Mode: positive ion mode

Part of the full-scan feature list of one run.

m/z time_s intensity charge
702.786 44 2.2e2 1
128.019 44 2.1e2 -
216.948 44 1.8e2 1
718.761 44 1.7e2 1
544.834 44 1.1e2 1
130.966 44 1.1e2 -
592.804 44 1.1e2 -
674.798 44 1.0e2 -
576.819 44 1.0e2 -
214.909 44 1.3e3 -
344.868 44 6.8e2 -
200.935 44 3.8e2 -
462.844 44 1.2e2 -
426.892 44 1.1e2 -
658.812 44 1.1e2 -
476.840 44 1.0e2 -
146.165 45 1.3e2 -
336.837 46 1.4e3 -
320.861 46 1.2e3 -
322.860 46 5.1e2 -
618.741 46 1.8e2 -
404.823 47 2.1e2 -
380.761 47 4.4e2 -
420.801 47 3.1e2 -
464.725 47 3.1e2 -
488.783 47 3.0e2 -
800.575 47 2.6e2 -
634.650 47 2.6e2 -
490.784 47 1.6e2 -
746.629 47 1.5e2 -
504.762 48 4.4e2 -
716.609 48 3.4e2 -
1046.493 48 2.3e2 1
756.645 48 2.3e2 -
506.761 48 2.0e2 -
1132.456 48 2.0e2 -
1130.457 48 1.8e2 1
924.555 48 1.8e2 -
740.667 48 1.6e2 -
824.625 48 1.5e2 -
784.590 48 1.5e2 -
842.598 48 1.3e2 -
1000.509 48 1.3e2 -
1176.437 48 1.3e2 -
1114.476 48 1.2e2 -
714.656 48 1.1e2 -
1208.424 48 1.1e2 -
1222.391 48 1.1e2 -
1178.438 48 1.1e2 -
1042.492 48 1.1e2 -
1124.455 48 1.1e2 -
1116.459 48 1.0e2 -
1224.401 48 1.0e2 -
1344.363 48 1.0e2 -
542.723 48 2.7e3 -
458.762 48 1.9e3 -
544.723 48 1.5e3 -
292.842 48 1.4e3 -
122.920 48 1.3e3 -
460.761 48 9.8e2 -
208.882 48 6.1e2 -
626.688 48 5.1e2 -
710.650 48 4.9e2 -
526.751 48 4.7e2 -
794.611 48 4.0e2 -
878.571 48 3.5e2 -
124.922 48 3.4e2 -
796.609 48 3.2e2 -
442.790 48 3.1e2 -
628.690 48 3.1e2 -
880.570 48 3.1e2 -
962.534 48 3.0e2 -
964.527 48 2.6e2 -
274.870 48 2.6e2 -
528.751 48 2.0e2 -
294.844 48 1.8e2 -
946.550 48 1.7e2 -
610.712 48 1.6e2 -
1030.516 48 1.4e2 -
1040.506 48 1.4e2 -
948.551 48 1.3e2 -
1120.451 48 1.3e2 -
1210.414 48 1.1e2 -
1200.436 48 1.0e2 -
208.971 49 2.1e2 -
996.522 49 1.4e2 -
222.985 49 5.5e2 -
296.062 49 2.4e2 -
222.027 49 2.0e2 -
1032.511 49 1.3e2 -
1335.359 49 1.0e2 -
1115.461 49 1.0e2 -
139.912 50 1.4e3 -
341.811 50 1.3e3 -
543.713 50 1.3e3 -
442.762 50 1.1e3 -
646.663 50 9.4e2 -
846.568 50 8.0e2 -
947.520 50 6.3e2 -
848.568 50 5.9e2 -
